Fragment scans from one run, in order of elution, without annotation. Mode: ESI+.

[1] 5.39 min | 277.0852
[
171.104 ... 74
176.850 ... 9
179.062 ... 19
183.044 ... 12
184.050 ... 26
185.055 ... 67
186.116 ... 11
207.058 ... 17
226.283 ... 7
236.073 ... 100
250.132 ... 20
277.084 ... 40
]

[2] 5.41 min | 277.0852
[
110.081 ... 12
162.070 ... 4
164.128 ... 31
173.097 ... 11
177.202 ... 27
178.188 ... 7
183.152 ... 19
184.198 ... 17
188.020 ... 8
208.232 ... 10
211.123 ... 9
218.165 ... 38
232.016 ... 18
243.254 ... 49
246.269 ... 30
248.133 ... 10
260.167 ... 100
261.154 ... 66
]

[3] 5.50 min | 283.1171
[
91.053 ... 1
109.102 ... 1
111.044 ... 3
119.049 ... 100
129.055 ... 3
130.086 ... 4
133.086 ... 1
137.060 ... 5
189.124 ... 3
195.063 ... 16
199.144 ... 34
205.121 ... 1
241.097 ... 2
250.178 ... 1
251.182 ... 1
255.115 ... 2
265.105 ... 2
265.179 ... 1
283.115 ... 9
]

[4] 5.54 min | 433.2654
[
149.079 ... 4
199.134 ... 100
202.152 ... 3
233.275 ... 4
254.242 ... 4
257.275 ... 3
267.180 ... 3
275.183 ... 5
279.010 ... 3
289.346 ... 4
299.339 ... 4
321.046 ... 17
323.054 ... 7
324.097 ... 4
325.295 ... 8
340.423 ... 6
345.297 ... 8
374.342 ... 8
376.285 ... 5
377.331 ... 9
387.247 ... 5
388.378 ... 24
401.398 ... 33
403.324 ... 3
408.958 ... 3
415.354 ... 48
416.482 ... 21
424.878 ... 5
]

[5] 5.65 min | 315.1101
[
85.081 ... 12
117.042 ... 9
123.119 ... 7
129.009 ... 3
129.883 ... 4
130.899 ... 4
139.133 ... 5
183.065 ... 4
187.050 ... 11
212.175 ... 20
213.119 ... 3
215.140 ... 4
219.100 ... 7
227.183 ... 21
228.004 ... 4
241.280 ... 3
243.284 ... 5
255.189 ... 44
256.189 ... 34
257.135 ... 3
258.194 ... 3
261.102 ... 4
279.208 ... 25
280.318 ... 5
283.154 ... 100
292.055 ... 6
297.330 ... 55
298.309 ... 5
]

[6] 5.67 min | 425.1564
[
97.069 ... 8
123.133 ... 8
168.209 ... 66
181.042 ... 8
187.109 ... 8
200.996 ... 11
206.960 ... 6
209.258 ... 8
223.249 ... 6
237.141 ... 14
239.174 ... 7
251.139 ... 6
267.087 ... 10
269.211 ... 15
286.092 ... 7
311.964 ... 11
325.687 ... 6
327.222 ... 16
354.121 ... 13
365.396 ... 28
366.352 ... 14
367.354 ... 8
389.209 ... 12
397.413 ... 9
399.172 ... 6
407.343 ... 100
408.288 ... 30
416.496 ... 17
]

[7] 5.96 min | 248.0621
[
105.051 ... 5
108.022 ... 7
125.954 ... 11
127.038 ... 4
128.975 ... 4
191.242 ... 4
192.049 ... 4
202.124 ... 16
213.246 ... 21
215.252 ... 12
220.220 ... 15
230.035 ... 5
231.224 ... 100
]

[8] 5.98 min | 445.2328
[
169.184 ... 4
181.073 ... 3
231.193 ... 4
266.223 ... 3
269.185 ... 5
285.187 ... 4
291.229 ... 3
295.357 ... 14
304.279 ... 3
327.086 ... 4
328.822 ... 4
341.145 ... 8
345.333 ... 5
360.148 ... 6
372.268 ... 4
377.268 ... 4
385.941 ... 7
403.235 ... 5
409.423 ... 8
412.314 ... 3
419.268 ... 3
426.702 ... 3
427.502 ... 32
428.471 ... 11
429.180 ... 100
430.867 ... 4
432.350 ... 4
436.973 ... 30
]

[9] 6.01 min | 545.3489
[
224.133 ... 27
295.716 ... 52
321.037 ... 23
362.240 ... 31
404.774 ... 45
416.251 ... 37
424.077 ... 23
425.242 ... 28
433.027 ... 35
439.858 ... 29
444.374 ... 48
449.790 ... 28
454.261 ... 33
457.350 ... 37
463.342 ... 36
477.004 ... 36
481.427 ... 39
482.259 ... 49
485.341 ... 71
486.522 ... 34
500.975 ... 28
509.104 ... 62
513.329 ... 23
526.909 ... 85
527.968 ... 100
528.712 ... 73
534.949 ... 35
536.601 ... 32
]

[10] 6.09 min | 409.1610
[
123.085 ... 5
136.962 ... 5
196.107 ... 3
207.037 ... 6
249.035 ... 6
267.071 ... 8
269.188 ... 7
279.157 ... 9
281.103 ... 9
295.052 ... 8
299.157 ... 8
306.079 ... 8
320.870 ... 4
331.274 ... 7
333.260 ... 4
339.690 ... 14
349.171 ... 37
350.019 ... 7
351.166 ... 15
356.263 ... 3
359.287 ... 4
371.269 ... 4
373.434 ... 7
379.075 ... 4
390.935 ... 100
391.955 ... 17
392.654 ... 5
395.311 ... 6
]

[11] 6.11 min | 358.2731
[
102.009 ... 12
129.103 ... 6
140.095 ... 8
144.067 ... 6
145.034 ... 6
156.089 ... 6
175.150 ... 11
205.188 ... 6
213.072 ... 9
231.118 ... 9
233.285 ... 9
235.096 ... 8
259.073 ... 6
271.116 ... 10
272.029 ... 18
275.106 ... 6
281.177 ... 15
284.332 ... 10
288.954 ... 7
298.369 ... 10
299.704 ... 6
302.113 ... 22
308.193 ... 11
313.995 ... 11
322.292 ... 15
323.181 ... 9
327.236 ... 15
340.747 ... 100
]

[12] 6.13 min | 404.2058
[
96.941 ... 2
109.072 ... 2
122.165 ... 3
137.086 ... 3
151.101 ... 2
163.107 ... 2
184.058 ... 2
229.940 ... 3
244.988 ... 2
246.150 ... 5
252.033 ... 2
262.146 ... 4
266.198 ... 4
268.125 ... 5
284.350 ... 2
306.117 ... 2
321.125 ... 2
325.029 ... 2
330.142 ... 3
341.108 ... 4
344.034 ... 11
347.040 ... 2
368.231 ... 3
372.279 ... 7
384.214 ... 5
385.116 ... 3
386.409 ... 17
387.208 ... 100
]

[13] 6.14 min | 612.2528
[
105.069 ... 1
125.015 ... 1
127.012 ... 7
179.063 ... 1
180.065 ... 1
181.059 ... 11
207.057 ... 7
208.059 ... 4
209.054 ... 54
224.084 ... 14
225.087 ... 11
226.080 ... 100
]

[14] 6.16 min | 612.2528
[
181.087 ... 4
207.047 ... 4
208.074 ... 2
209.075 ... 23
223.997 ... 13
225.084 ... 10
226.027 ... 100
355.169 ... 1
357.185 ... 2
387.323 ... 1
594.461 ... 2
595.458 ... 1
598.646 ... 1
]

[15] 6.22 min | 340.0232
[
85.074 ... 23
111.078 ... 11
149.147 ... 14
161.115 ... 9
179.112 ... 8
187.070 ... 19
212.986 ... 20
220.021 ... 16
243.217 ... 24
251.165 ... 21
252.148 ... 42
264.006 ... 9
276.139 ... 21
278.024 ... 19
279.114 ... 27
280.156 ... 27
281.205 ... 15
290.220 ... 8
300.307 ... 84
302.134 ... 10
304.118 ... 62
305.268 ... 18
308.339 ... 52
309.055 ... 19
317.135 ... 11
322.311 ... 100
323.334 ... 24
325.102 ... 56
]

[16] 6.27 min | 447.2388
[
85.094 ... 34
99.108 ... 18
141.114 ... 59
255.180 ... 6
263.288 ... 6
289.254 ... 49
307.229 ... 26
311.256 ... 6
331.292 ... 7
333.326 ... 11
334.390 ... 16
345.079 ... 9
363.211 ... 7
373.185 ... 5
385.261 ... 5
387.270 ... 7
388.348 ... 12
390.427 ... 7
393.457 ... 25
403.265 ... 6
404.991 ... 18
411.431 ... 60
413.442 ... 6
415.357 ... 7
417.430 ... 10
429.423 ... 100
430.329 ... 11
431.199 ... 84
]

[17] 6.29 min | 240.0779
[
153.944 ... 2
181.005 ... 4
208.055 ... 7
209.003 ... 35
221.050 ... 18
222.037 ... 100
222.919 ... 4
]

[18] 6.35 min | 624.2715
[
207.150 ... 5
220.183 ... 11
221.192 ... 3
238.102 ... 100
239.279 ... 5
265.195 ... 3
295.838 ... 4
363.301 ... 4
369.224 ... 3
387.310 ... 4
483.524 ... 4
509.937 ... 7
532.302 ... 3
547.275 ... 3
557.939 ... 4
559.375 ... 3
562.170 ... 5
563.455 ... 3
564.288 ... 5
581.592 ... 11
591.115 ... 4
592.511 ... 7
602.464 ... 4
606.568 ... 13
607.396 ... 4
613.624 ... 15
615.466 ... 3
617.286 ... 4
]

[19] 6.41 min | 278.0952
[
118.093 ... 8
118.946 ... 2
125.109 ... 12
147.103 ... 9
159.146 ... 17
164.182 ... 27
172.165 ... 5
175.178 ... 7
181.119 ... 19
204.172 ... 11
216.958 ... 15
219.178 ... 6
232.215 ... 13
246.216 ... 58
248.167 ... 13
260.209 ... 33
261.115 ... 100
]

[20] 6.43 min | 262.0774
[
176.023 ... 1
177.027 ... 2
178.021 ... 23
196.031 ... 2
262.078 ... 100
]

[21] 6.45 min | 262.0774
[
109.038 ... 6
114.096 ... 7
150.163 ... 7
173.010 ... 13
176.986 ... 17
177.978 ... 100
178.913 ... 5
190.169 ... 7
203.197 ... 4
216.106 ... 5
219.018 ... 8
219.973 ... 7
221.088 ... 10
231.052 ... 6
245.011 ... 49
]

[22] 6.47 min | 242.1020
[
155.100 ... 2
182.077 ... 4
209.191 ... 1
210.067 ... 20
211.162 ... 9
222.133 ... 8
223.109 ... 100
224.112 ... 39
225.042 ... 3
]

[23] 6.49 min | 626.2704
[
184.096 ... 3
222.114 ... 3
238.157 ... 8
239.155 ... 5
240.094 ... 100
299.917 ... 3
314.309 ... 4
328.991 ... 3
414.327 ... 3
418.299 ... 4
429.482 ... 3
456.929 ... 7
479.263 ... 3
490.212 ... 4
499.430 ... 5
522.498 ... 5
541.906 ... 5
558.544 ... 9
564.973 ... 3
566.765 ... 11
567.822 ... 11
568.799 ... 10
572.542 ... 4
583.446 ... 3
595.159 ... 6
595.782 ... 7
608.274 ... 29
609.329 ... 11
]

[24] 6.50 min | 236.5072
[
116.968 ... 19
120.991 ... 1
125.015 ... 9
134.979 ... 3
145.180 ... 1
155.083 ... 2
163.031 ... 7
177.047 ... 3
179.062 ... 2
184.088 ... 3
190.042 ... 3
191.062 ... 17
195.036 ... 36
205.042 ... 3
207.057 ... 3
218.073 ... 33
219.057 ... 100
220.060 ... 8
]

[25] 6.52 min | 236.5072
[
90.970 ... 2
109.003 ... 4
149.967 ... 2
161.113 ... 1
167.118 ... 2
181.140 ... 2
191.151 ... 1
195.094 ... 12
205.082 ... 1
207.070 ... 1
209.218 ... 1
218.118 ... 22
219.073 ... 100
220.052 ... 10
]

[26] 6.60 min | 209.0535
[
109.063 ... 2
126.068 ... 3
126.995 ... 32
137.165 ... 1
141.023 ... 2
142.938 ... 2
145.141 ... 1
149.121 ... 4
165.084 ... 7
166.103 ... 2
167.096 ... 9
180.139 ... 14
181.073 ... 100
181.916 ... 1
190.240 ... 2
191.162 ... 16
]

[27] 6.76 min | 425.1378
[
169.188 ... 5
219.208 ... 6
233.115 ... 5
237.198 ... 7
250.296 ... 9
254.253 ... 6
279.211 ... 5
287.357 ... 6
295.143 ... 7
305.210 ... 4
309.193 ... 5
311.324 ... 7
323.114 ... 6
325.242 ... 7
347.357 ... 7
351.229 ... 14
354.418 ... 6
365.299 ... 13
367.436 ... 8
371.278 ... 5
383.285 ... 21
389.301 ... 23
393.445 ... 6
395.194 ... 5
407.064 ... 100
408.291 ... 17
416.239 ... 7
418.947 ... 5
]

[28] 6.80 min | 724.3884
[
179.008 ... 5
184.052 ... 10
191.133 ... 6
220.067 ... 11
238.038 ... 100
289.181 ... 9
361.285 ... 6
364.369 ... 12
371.181 ... 3
397.256 ... 3
425.232 ... 5
428.274 ... 9
441.523 ... 4
477.418 ... 4
524.551 ... 5
539.406 ... 13
583.326 ... 7
624.327 ... 7
663.790 ... 4
664.832 ... 15
665.704 ... 14
679.559 ... 6
681.282 ... 4
688.656 ... 16
693.324 ... 7
703.809 ... 3
706.608 ... 56
707.562 ... 9
]

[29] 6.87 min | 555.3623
[
140.088 ... 2
158.947 ... 1
166.117 ... 4
184.095 ... 1
216.083 ... 11
258.255 ... 1
291.180 ... 1
298.198 ... 48
299.206 ... 4
306.067 ... 1
341.321 ... 11
380.429 ... 1
416.400 ... 2
423.392 ... 100
424.392 ... 4
488.481 ... 6
495.400 ... 1
504.310 ... 1
517.496 ... 9
537.462 ... 2
544.552 ... 2
546.617 ... 1
547.342 ... 1
]

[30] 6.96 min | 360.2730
[
85.006 ... 24
99.903 ... 3
109.105 ... 6
145.070 ... 15
181.204 ... 12
182.083 ... 6
199.186 ... 16
200.192 ... 3
217.234 ... 3
238.185 ... 6
257.249 ... 3
269.201 ... 4
271.336 ... 6
283.275 ... 52
289.299 ... 6
297.362 ... 8
300.118 ... 24
301.290 ... 100
302.255 ... 8
319.021 ... 8
324.356 ... 11
328.233 ... 16
329.180 ... 3
333.108 ... 4
340.141 ... 6
342.227 ... 38
343.340 ... 18
351.694 ... 14
]

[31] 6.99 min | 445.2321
[
104.938 ... 1
193.162 ... 3
201.100 ... 2
214.122 ... 5
263.327 ... 2
287.231 ... 1
295.242 ... 11
300.267 ... 2
303.228 ... 1
313.276 ... 3
321.172 ... 3
333.179 ... 3
343.192 ... 2
359.228 ... 3
367.165 ... 3
373.441 ... 3
383.190 ... 1
384.966 ... 5
385.817 ... 5
393.415 ... 1
402.074 ... 6
402.863 ... 10
407.128 ... 2
408.893 ... 4
413.350 ... 5
427.331 ... 6
429.193 ... 100
436.816 ... 35
]

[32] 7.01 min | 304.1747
[
112.997 ... 31
152.052 ... 2
244.183 ... 2
262.186 ... 2
272.315 ... 1
286.207 ... 11
287.179 ... 100
]

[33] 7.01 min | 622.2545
[
125.015 ... 3
133.088 ... 1
163.031 ... 4
184.074 ... 1
184.088 ... 1
191.062 ... 12
218.073 ... 11
219.057 ... 100
236.083 ... 97
361.977 ... 1
]

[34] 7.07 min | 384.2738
[
85.080 ... 4
107.123 ... 4
121.014 ... 3
128.150 ... 3
129.098 ... 3
159.194 ... 11
163.153 ... 15
172.964 ... 3
181.205 ... 11
187.123 ... 3
205.179 ... 8
226.215 ... 6
227.236 ... 4
248.236 ... 5
248.996 ... 4
291.090 ... 3
296.229 ... 4
307.232 ... 19
312.177 ... 4
321.276 ... 9
339.334 ... 8
342.116 ... 11
343.824 ... 5
352.320 ... 7
366.172 ... 23
367.256 ... 100
368.234 ... 4
370.898 ... 5
]

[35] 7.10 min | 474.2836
[
105.067 ... 3
154.868 ... 3
165.082 ... 3
281.160 ... 4
301.164 ... 3
309.181 ... 7
338.245 ... 6
345.174 ... 3
363.284 ... 4
369.186 ... 6
375.385 ... 3
387.176 ... 100
407.732 ... 3
414.156 ... 9
414.947 ... 3
416.230 ... 5
423.255 ... 4
429.232 ... 9
431.256 ... 4
437.272 ... 5
438.352 ... 5
439.365 ... 11
442.297 ... 7
443.742 ... 6
448.103 ... 4
456.289 ... 12
457.273 ... 29
463.387 ... 4
]

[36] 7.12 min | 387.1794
[
97.013 ... 5
103.141 ... 1
105.028 ... 100
108.967 ... 3
118.962 ... 8
126.990 ... 16
137.034 ... 3
145.009 ... 4
203.121 ... 2
215.012 ... 1
233.065 ... 6
245.079 ... 3
263.115 ... 17
265.104 ... 11
281.151 ... 44
369.250 ... 5
]

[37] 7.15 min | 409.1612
[
195.087 ... 11
251.152 ... 7
257.266 ... 18
268.276 ... 16
270.203 ... 7
277.087 ... 8
283.228 ... 10
289.317 ... 28
304.228 ... 8
311.060 ... 15
323.312 ... 7
327.161 ... 22
338.254 ... 9
341.039 ... 10
348.327 ... 14
349.194 ... 28
351.338 ... 6
363.347 ... 11
367.263 ... 7
368.045 ... 13
373.376 ... 14
377.064 ... 7
381.139 ... 7
383.107 ... 16
391.300 ... 100
392.247 ... 40
397.736 ... 28
400.452 ... 22
]

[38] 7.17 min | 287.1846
[
83.047 ... 13
129.003 ... 10
133.042 ... 5
146.938 ... 5
154.998 ... 16
159.005 ... 6
167.114 ... 6
173.177 ... 5
176.984 ... 8
185.169 ... 10
187.067 ... 10
195.116 ... 11
199.177 ... 5
201.178 ... 11
203.095 ... 5
209.044 ... 5
227.040 ... 17
228.039 ... 6
229.114 ... 12
230.985 ... 8
237.111 ... 7
241.229 ... 11
244.919 ... 14
252.276 ... 8
259.183 ... 15
264.091 ... 5
269.153 ... 100
270.316 ... 16
]

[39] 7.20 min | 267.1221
[
81.044 ... 5
83.114 ... 4
85.054 ... 4
91.087 ... 5
97.055 ... 1
105.036 ... 44
109.014 ... 3
113.119 ... 5
119.034 ... 6
121.009 ... 100
122.943 ... 6
129.093 ... 26
137.177 ... 4
143.147 ... 4
146.995 ... 34
163.148 ... 2
169.143 ... 3
179.015 ... 2
184.891 ... 2
207.059 ... 2
209.087 ... 3
221.234 ... 9
223.176 ... 2
225.251 ... 1
226.135 ... 7
231.269 ... 6
244.044 ... 3
249.220 ... 71
]

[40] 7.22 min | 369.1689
[
79.022 ... 3
95.105 ... 2
103.039 ... 4
104.986 ... 100
110.969 ... 6
113.044 ... 2
157.182 ... 2
179.026 ... 2
185.070 ... 6
203.138 ... 4
219.003 ... 2
223.042 ... 2
233.079 ... 9
237.196 ... 2
249.124 ... 17
251.164 ... 3
263.122 ... 9
265.188 ... 2
295.222 ... 2
299.130 ... 4
309.305 ... 3
316.173 ... 2
323.279 ... 3
326.939 ... 3
333.413 ... 3
334.272 ... 2
351.234 ... 30
352.315 ... 2
]

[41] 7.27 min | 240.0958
[
81.004 ... 1
111.033 ... 1
125.021 ... 1
126.929 ... 1
153.019 ... 1
177.092 ... 2
180.176 ... 1
181.047 ... 2
194.208 ... 2
195.069 ... 3
198.238 ... 2
198.987 ... 2
208.224 ... 4
209.085 ... 26
210.061 ... 2
217.045 ... 1
220.174 ... 2
221.168 ... 11
222.115 ... 100
223.126 ... 22
]

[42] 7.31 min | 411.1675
[
113.071 ... 4
141.032 ... 6
149.953 ... 3
153.172 ... 3
197.168 ... 8
198.216 ... 6
229.234 ... 5
239.304 ... 6
275.174 ... 4
279.238 ... 10
282.249 ... 9
290.246 ... 10
291.253 ... 4
292.250 ... 3
294.297 ... 6
339.342 ... 6
349.323 ... 5
351.226 ... 25
353.120 ... 8
367.052 ... 3
369.997 ... 5
373.280 ... 6
375.322 ... 6
379.403 ... 14
382.353 ... 7
392.665 ... 20
393.400 ... 100
394.363 ... 14
]

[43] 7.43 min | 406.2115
[
214.993 ... 12
222.110 ... 8
244.191 ... 9
261.289 ... 23
270.234 ... 7
277.299 ... 13
292.185 ... 26
309.273 ... 8
314.118 ... 11
335.305 ... 12
340.251 ... 28
345.320 ... 19
347.109 ... 14
348.828 ... 15
349.798 ... 18
355.315 ... 7
357.346 ... 7
369.283 ... 19
370.385 ... 12
371.093 ... 21
374.293 ... 16
380.018 ... 7
383.220 ... 7
387.152 ... 7
388.344 ... 93
389.223 ... 100
396.724 ... 30
397.978 ... 49
]

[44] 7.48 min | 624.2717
[
193.058 ... 13
220.027 ... 17
238.116 ... 72
252.089 ... 25
270.852 ... 29
351.754 ... 17
355.418 ... 16
356.262 ... 25
393.105 ... 18
402.861 ... 35
443.440 ... 15
458.344 ... 20
484.439 ... 28
510.820 ... 27
541.458 ... 17
561.604 ... 19
564.319 ... 32
565.179 ... 47
578.020 ... 24
579.688 ... 29
581.530 ... 49
586.075 ... 20
590.319 ... 24
592.506 ... 45
598.432 ... 42
604.513 ... 42
606.391 ... 100
607.347 ... 28
]

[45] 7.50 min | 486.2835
[
160.104 ... 8
176.117 ... 7
203.128 ... 13
303.268 ... 10
337.157 ... 8
343.295 ... 15
352.343 ... 7
365.374 ... 8
371.360 ... 42
377.397 ... 9
385.715 ... 63
387.351 ... 67
388.432 ... 7
402.277 ... 9
414.878 ... 32
423.657 ... 12
426.215 ... 20
427.310 ... 17
442.012 ... 11
444.419 ... 9
445.160 ... 9
451.319 ... 9
454.523 ... 28
463.137 ... 11
465.921 ... 25
468.321 ... 43
469.449 ... 100
478.419 ... 35
]

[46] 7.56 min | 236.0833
[
121.031 ... 4
136.041 ... 17
142.143 ... 24
157.163 ... 2
161.170 ... 2
177.023 ... 1
178.083 ... 2
179.126 ... 1
180.202 ... 10
194.047 ... 5
194.829 ... 1
204.061 ... 1
208.191 ... 3
218.129 ... 23
219.089 ... 100
219.876 ... 2
]

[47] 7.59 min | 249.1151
[
68.999 ... 2
71.032 ... 6
83.086 ... 2
109.150 ... 3
113.109 ... 11
122.998 ... 6
132.091 ... 29
133.061 ... 6
149.109 ... 3
153.121 ... 3
161.159 ... 10
176.027 ... 22
179.212 ... 2
187.133 ... 3
201.214 ... 3
203.067 ... 3
205.189 ... 2
206.100 ... 4
213.161 ... 2
217.015 ... 2
220.141 ... 5
231.258 ... 100
232.264 ... 3
]

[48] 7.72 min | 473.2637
[
102.959 ... 23
132.915 ... 22
154.025 ... 19
184.228 ... 39
208.114 ... 26
211.020 ... 47
235.152 ... 30
246.286 ... 19
259.078 ... 44
265.151 ... 33
303.726 ... 42
345.340 ... 35
360.406 ... 39
381.891 ... 48
388.200 ... 21
400.419 ... 20
413.177 ... 49
415.096 ... 30
417.403 ... 45
429.165 ... 43
429.994 ... 52
431.164 ... 75
437.474 ... 65
438.328 ... 28
447.993 ... 20
454.882 ... 100
456.449 ... 77
465.399 ... 72
]

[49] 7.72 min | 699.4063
[
123.117 ... 12
133.086 ... 4
144.929 ... 2
176.166 ... 2
202.107 ... 100
216.123 ... 49
228.123 ... 4
242.139 ... 3
277.049 ... 2
284.186 ... 11
298.201 ... 14
345.703 ... 2
352.041 ... 2
368.450 ... 2
402.208 ... 4
416.227 ... 12
482.769 ... 2
485.285 ... 35
499.298 ... 6
551.670 ... 2
552.019 ... 2
699.405 ... 86
]

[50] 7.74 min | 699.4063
[
202.053 ... 28
216.161 ... 30
284.299 ... 16
298.325 ... 21
385.452 ... 7
402.323 ... 24
416.380 ... 38
458.941 ... 5
480.936 ... 5
485.360 ... 88
486.371 ... 4
499.431 ... 9
504.401 ... 5
567.562 ... 24
581.587 ... 32
583.692 ... 5
591.473 ... 15
599.521 ... 100
600.605 ... 27
614.247 ... 5
635.166 ... 38
635.821 ... 6
640.088 ... 13
652.576 ... 5
656.139 ... 9
667.397 ... 8
681.381 ... 12
688.384 ... 4
]

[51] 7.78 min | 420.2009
[
124.995 ... 10
141.850 ... 19
163.126 ... 12
220.064 ... 76
266.211 ... 9
274.026 ... 14
275.181 ... 19
284.250 ... 11
313.318 ... 13
315.236 ... 11
315.959 ... 14
319.784 ... 11
330.358 ... 16
339.801 ... 11
344.156 ... 17
348.928 ... 23
358.667 ... 26
360.273 ... 21
362.715 ... 40
363.804 ... 30
376.172 ... 20
379.283 ... 11
384.333 ... 36
398.217 ... 10
402.380 ... 86
403.245 ... 100
411.469 ... 10
414.008 ... 35
]

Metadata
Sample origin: Papio anubis
Mass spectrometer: LTQ Orbitrap Velos (Thermo Scientific)
Preparation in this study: Lipid extraction from fetal left ventricle tissue; nanoACQUITY UPLC HSS T3 reverse-phase column, positive ESI, LTQ Orbitrap Velos, m/z 200-2000.
Sample: material: fetal cardiac tissue
Study: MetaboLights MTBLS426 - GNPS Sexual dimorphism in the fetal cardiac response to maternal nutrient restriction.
